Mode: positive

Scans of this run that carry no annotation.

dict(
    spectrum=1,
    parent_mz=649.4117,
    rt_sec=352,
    mass_to_charge=[85.0680, 97.0982, 136.0142, 146.0600, 149.1326, 159.1187, 163.0420, 163.1137, 174.1350, 205.1360, 229.1367, 255.1488, 631.4167, 646.4086, 646.4483, 646.7932, 647.4243, 649.4136],
    rel=[268, 294, 171, 203, 182, 241, 182, 171, 198, 177, 182, 177, 182, 337, 476, 177, 1547, 10000]
)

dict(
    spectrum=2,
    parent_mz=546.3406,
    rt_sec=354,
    mass_to_charge=[89.0614, 125.0931, 189.1222, 213.1087, 227.1291, 233.0730, 245.0652, 307.2627, 357.2306, 369.2317, 399.2013, 526.3380, 529.3873, 543.3414, 543.8457, 544.3327, 544.3912, 546.3400],
    rel=[1324, 1075, 1050, 1050, 2700, 1125, 1550, 2925, 4775, 1125, 2200, 1375, 1400, 2725, 1075, 2476, 1375, 10000]
)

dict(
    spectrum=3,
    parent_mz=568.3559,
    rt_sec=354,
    mass_to_charge=[96.0879, 133.0841, 139.1103, 165.0867, 221.1350, 263.2384, 267.1666, 307.2570, 319.2187, 352.2303, 379.2038, 437.2124, 565.3010, 565.3314, 565.3762, 565.8451, 566.2997, 566.3937],
    rel=[4337, 3983, 3630, 3363, 3805, 3541, 4514, 4603, 4514, 3185, 4868, 3099, 10000, 8317, 4514, 7433, 9293, 3541]
)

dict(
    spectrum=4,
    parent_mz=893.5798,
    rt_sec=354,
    mass_to_charge=[194.0850, 221.1568, 308.2614, 313.1693, 316.1636, 433.2385, 470.1602, 479.3106, 483.1846, 485.3155, 501.3417, 555.2834, 889.4577, 889.6326, 890.5267, 891.5020, 891.8246, 893.5814],
    rel=[331, 306, 298, 282, 306, 282, 298, 331, 298, 248, 265, 282, 339, 315, 364, 894, 248, 10000]
)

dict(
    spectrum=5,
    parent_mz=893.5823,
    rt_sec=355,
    mass_to_charge=[155.1180, 184.0698, 227.1272, 263.1684, 270.1537, 307.2599, 326.6967, 333.0413, 493.2859, 771.4949, 779.4850, 889.4407, 889.4891, 889.5460, 889.6245, 890.6383, 891.4542, 893.5824],
    rel=[270, 384, 384, 278, 278, 270, 261, 270, 270, 270, 343, 654, 335, 686, 278, 286, 278, 10000]
)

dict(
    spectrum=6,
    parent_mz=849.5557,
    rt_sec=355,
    mass_to_charge=[99.0430, 173.0690, 220.1246, 271.1616, 383.2594, 394.3006, 399.2353, 409.2569, 421.2475, 551.2949, 572.3283, 828.5762, 845.4459, 845.5114, 846.5375, 847.4526, 847.4961, 849.5529],
    rel=[380, 354, 295, 287, 329, 321, 481, 363, 312, 321, 321, 295, 380, 363, 422, 346, 405, 10000]
)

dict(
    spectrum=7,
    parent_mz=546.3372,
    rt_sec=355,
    mass_to_charge=[177.1083, 223.1681, 227.1277, 307.2617, 308.2744, 357.2324, 383.2106, 387.2580, 415.2254, 466.2914, 527.3439, 528.3317, 543.2935, 543.3338, 543.3595, 544.3392, 544.8295, 546.3373],
    rel=[1396, 1030, 4507, 2449, 1327, 2106, 1396, 961, 1144, 1053, 1190, 2128, 1167, 1121, 1305, 1053, 1236, 10000]
)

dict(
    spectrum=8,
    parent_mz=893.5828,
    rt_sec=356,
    mass_to_charge=[99.0731, 125.0915, 181.0985, 303.1760, 317.2063, 343.1701, 385.1779, 551.2995, 567.3145, 601.3448, 651.4070, 772.5878, 873.4742, 889.6195, 890.4444, 891.4550, 891.5505, 893.5837],
    rel=[306, 439, 337, 296, 418, 296, 367, 357, 367, 347, 327, 327, 480, 347, 388, 480, 919, 10000]
)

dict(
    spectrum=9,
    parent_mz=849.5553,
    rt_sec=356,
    mass_to_charge=[185.0829, 209.1550, 220.1837, 325.7543, 348.6625, 389.2263, 426.1979, 433.1984, 485.2394, 527.2853, 545.3398, 555.2953, 650.3499, 845.4453, 845.5208, 846.5233, 847.4926, 849.5563],
    rel=[300, 362, 291, 309, 353, 353, 291, 441, 327, 371, 388, 300, 318, 397, 750, 353, 583, 10000]
)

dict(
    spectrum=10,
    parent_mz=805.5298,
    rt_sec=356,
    mass_to_charge=[89.0616, 227.1267, 227.2389, 261.1515, 279.1569, 309.2118, 369.6969, 375.2466, 433.1968, 475.2752, 560.3384, 801.4926, 802.3624, 803.3314, 803.4401, 803.4938, 803.5232, 805.5288],
    rel=[648, 706, 382, 393, 382, 417, 370, 359, 382, 475, 440, 776, 370, 393, 1389, 671, 787, 10000]
)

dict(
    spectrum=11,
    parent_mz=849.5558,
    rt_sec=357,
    mass_to_charge=[133.0989, 167.1072, 308.2516, 436.2977, 464.1254, 475.2650, 495.3020, 511.3345, 536.3397, 539.2706, 605.7416, 622.3303, 622.3779, 845.4951, 846.4083, 847.4684, 847.5189, 849.5585],
    rel=[455, 518, 405, 708, 480, 405, 455, 455, 443, 518, 455, 480, 594, 620, 417, 1201, 1024, 10000]
)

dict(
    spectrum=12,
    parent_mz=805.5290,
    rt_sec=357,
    mass_to_charge=[163.0710, 184.0699, 266.1466, 454.1682, 464.2906, 465.3568, 468.3477, 551.3654, 632.1050, 720.8898, 731.4060, 752.5273, 776.5081, 792.3973, 801.4325, 802.5459, 803.4648, 805.5320],
    rel=[722, 675, 565, 597, 549, 549, 597, 549, 581, 565, 549, 581, 644, 565, 691, 597, 2167, 10000]
)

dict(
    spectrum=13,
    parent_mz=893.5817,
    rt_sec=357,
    mass_to_charge=[125.0938, 181.1201, 241.1035, 276.1935, 277.1028, 321.2462, 362.2390, 368.2048, 453.2297, 545.3482, 678.4437, 889.5519, 890.4983, 890.5703, 891.4269, 891.4871, 891.5535, 893.5829],
    rel=[542, 471, 442, 428, 514, 556, 499, 457, 457, 856, 471, 670, 499, 813, 627, 870, 799, 10000]
)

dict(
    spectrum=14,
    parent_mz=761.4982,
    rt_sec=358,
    mass_to_charge=[146.1092, 182.0815, 211.1318, 284.1535, 293.1770, 293.2057, 349.1974, 397.1997, 497.2856, 499.3034, 741.4761, 757.4047, 758.4209, 759.2513, 759.4139, 759.4921, 759.5737, 761.4991],
    rel=[1049, 1019, 1296, 1080, 1142, 1975, 1420, 1049, 1266, 1049, 1204, 1111, 1204, 1357, 1450, 2191, 1266, 10000]
)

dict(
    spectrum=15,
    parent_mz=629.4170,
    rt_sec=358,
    mass_to_charge=[103.0741, 177.1216, 225.1295, 239.1770, 240.1356, 257.1481, 363.2376, 383.2042, 478.7195, 577.3043, 585.3401, 593.3570, 611.3953, 612.4009, 626.3930, 627.3585, 627.4132, 629.4214],
    rel=[1068, 1100, 1877, 1489, 1521, 1262, 1262, 1489, 1100, 1198, 1359, 1133, 2654, 1198, 2072, 3367, 3591, 10000]
)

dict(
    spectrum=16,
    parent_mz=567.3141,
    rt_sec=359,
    mass_to_charge=[109.1040, 159.0728, 196.1195, 283.1601, 289.1313, 293.2130, 307.2563, 330.2604, 379.2019, 385.3388, 423.2002, 438.7151, 526.7737, 529.3426, 564.3287, 565.3387, 565.3674, 567.3181],
    rel=[384, 436, 529, 457, 509, 831, 488, 395, 488, 395, 478, 446, 395, 540, 1038, 1620, 1776, 10000]
)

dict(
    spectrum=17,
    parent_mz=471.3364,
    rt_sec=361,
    mass_to_charge=[83.0843, 89.0584, 91.0596, 111.0829, 122.1060, 134.0756, 183.1660, 189.1639, 239.1420, 258.0299, 307.2708, 330.1808, 363.1763, 396.2025, 434.2646, 439.3480, 468.3203, 469.3162],
    rel=[3762, 3225, 3333, 6235, 3441, 3225, 3654, 5804, 4622, 3978, 3225, 5159, 3333, 4407, 3441, 4946, 3441, 10000]
)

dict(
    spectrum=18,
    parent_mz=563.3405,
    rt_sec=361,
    mass_to_charge=[90.0631, 133.0815, 161.1353, 191.1777, 201.1293, 210.1210, 223.1417, 227.1998, 228.2021, 422.7025, 451.2069, 489.2296, 516.3458, 560.3774, 561.3328, 561.3947, 561.4860, 563.3444],
    rel=[886, 964, 1042, 859, 859, 1328, 807, 2656, 1432, 886, 938, 989, 833, 2084, 3333, 4348, 1250, 10000]
)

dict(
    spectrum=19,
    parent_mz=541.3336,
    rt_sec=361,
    mass_to_charge=[127.1353, 164.0971, 174.0723, 209.1108, 227.2000, 271.1467, 291.1993, 370.2235, 371.2355, 410.2122, 511.8252, 538.3123, 538.3397, 539.2536, 539.3026, 539.3513, 539.5892, 541.3269],
    rel=[1022, 1214, 1214, 1086, 4441, 1054, 1022, 1182, 1310, 1054, 1630, 1853, 2236, 1214, 2491, 10000, 1118, 8882]
)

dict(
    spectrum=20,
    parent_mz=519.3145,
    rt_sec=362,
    mass_to_charge=[133.0862, 184.0740, 189.1173, 227.1320, 227.1995, 245.1380, 311.2554, 363.1982, 481.3552, 482.3503, 499.3698, 516.3008, 516.3649, 516.8317, 517.2993, 517.3875, 517.8090, 519.3127],
    rel=[986, 2429, 951, 1779, 3679, 2448, 1091, 951, 1936, 1620, 722, 1549, 1848, 792, 1338, 6426, 810, 10000]
)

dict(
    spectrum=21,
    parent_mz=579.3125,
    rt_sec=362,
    mass_to_charge=[157.1026, 159.1003, 188.0942, 217.1114, 231.0222, 247.1687, 263.1865, 319.1092, 393.2253, 428.2539, 435.2024, 498.2896, 573.2610, 576.3224, 576.3778, 577.3276, 577.3911, 579.3194],
    rel=[781, 846, 825, 1193, 781, 803, 737, 737, 1085, 955, 1367, 1041, 825, 1561, 1843, 7158, 4902, 10000]
)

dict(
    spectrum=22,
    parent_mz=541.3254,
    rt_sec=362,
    mass_to_charge=[125.0630, 149.1048, 155.1095, 227.1981, 228.2005, 232.1218, 279.8277, 311.7033, 351.2088, 407.2256, 419.2412, 457.1875, 471.2534, 481.2814, 520.3075, 538.3419, 539.3564, 541.3246],
    rel=[756, 756, 1111, 2534, 845, 822, 1178, 867, 889, 1245, 1200, 733, 778, 756, 1067, 1555, 5044, 10000]
)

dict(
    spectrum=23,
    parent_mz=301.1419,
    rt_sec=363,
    mass_to_charge=[81.0696, 85.0998, 111.0765, 112.1187, 121.1002, 181.1595, 193.1490, 239.2428, 241.2555, 249.2225, 257.2471, 258.1160, 258.1825, 266.2509, 281.2455, 284.2541, 299.1860, 301.1425],
    rel=[627, 900, 963, 627, 690, 627, 732, 1444, 1486, 670, 1193, 753, 607, 1611, 690, 1213, 1004, 10000]
)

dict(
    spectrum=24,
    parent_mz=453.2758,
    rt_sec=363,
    mass_to_charge=[95.0843, 137.1283, 177.1090, 183.1667, 187.1398, 191.1786, 195.1164, 227.1403, 227.1671, 227.2022, 228.2046, 316.1558, 318.2348, 437.3300, 450.3190, 450.7709, 451.2964, 453.2761],
    rel=[444, 368, 790, 325, 444, 465, 552, 335, 357, 3442, 1299, 346, 357, 335, 422, 1797, 963, 10000]
)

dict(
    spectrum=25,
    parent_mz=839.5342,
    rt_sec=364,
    mass_to_charge=[184.0763, 211.1069, 227.2016, 228.2080, 463.3082, 465.2624, 639.3622, 835.4531, 835.5113, 835.5767, 835.6268, 836.4996, 836.5673, 837.3683, 837.4758, 837.5630, 837.9977, 839.5350],
    rel=[192, 122, 294, 134, 175, 125, 154, 198, 184, 379, 186, 408, 169, 186, 251, 236, 259, 10000]
)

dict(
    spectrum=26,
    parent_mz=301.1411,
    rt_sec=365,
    mass_to_charge=[97.1042, 98.1072, 118.0019, 123.0817, 153.0836, 201.1272, 204.1747, 239.2459, 253.1975, 255.2054, 267.2347, 273.0037, 281.2535, 282.2818, 283.2582, 284.2574, 297.0612, 301.1433],
    rel=[1083, 805, 1146, 557, 619, 619, 743, 619, 557, 867, 929, 588, 588, 743, 681, 2664, 588, 10000]
)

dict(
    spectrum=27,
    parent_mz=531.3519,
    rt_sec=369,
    mass_to_charge=[109.1034, 113.0600, 127.1504, 165.0923, 227.1291, 265.1678, 343.2488, 369.2348, 372.2441, 372.3165, 387.2356, 513.3463, 514.3416, 515.3712, 528.3847, 529.3162, 529.8186, 531.3510],
    rel=[138, 132, 129, 138, 237, 132, 203, 354, 160, 138, 369, 228, 194, 280, 145, 1960, 849, 10000]
)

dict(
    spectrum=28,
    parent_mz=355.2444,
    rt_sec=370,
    mass_to_charge=[110.0961, 111.0662, 114.0497, 123.0787, 127.1101, 148.0855, 181.0809, 212.2330, 237.1442, 246.0648, 261.2094, 292.2718, 335.3018, 339.2509, 342.7202, 348.1995, 353.2004, 355.2419],
    rel=[475, 669, 528, 405, 687, 405, 475, 423, 405, 511, 563, 458, 458, 739, 475, 423, 669, 10000]
)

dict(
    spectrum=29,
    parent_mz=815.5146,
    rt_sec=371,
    mass_to_charge=[135.0871, 184.0751, 227.1286, 392.1970, 517.3534, 521.3441, 552.3015, 595.3724, 599.2304, 627.3768, 729.3950, 811.5018, 811.5604, 812.4886, 813.4407, 813.5159, 813.6005, 815.5117],
    rel=[91, 123, 106, 91, 91, 127, 154, 111, 96, 101, 228, 183, 257, 175, 187, 235, 108, 10000]
)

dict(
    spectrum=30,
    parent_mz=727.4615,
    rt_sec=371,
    mass_to_charge=[139.1221, 171.1056, 184.0751, 292.2043, 315.1984, 328.1337, 391.1943, 417.2183, 419.2222, 449.2713, 536.3419, 641.3493, 642.3504, 681.4332, 713.4163, 724.5073, 725.4483, 727.4617],
    rel=[166, 170, 173, 173, 189, 162, 155, 219, 155, 173, 200, 524, 177, 328, 170, 464, 528, 10000]
)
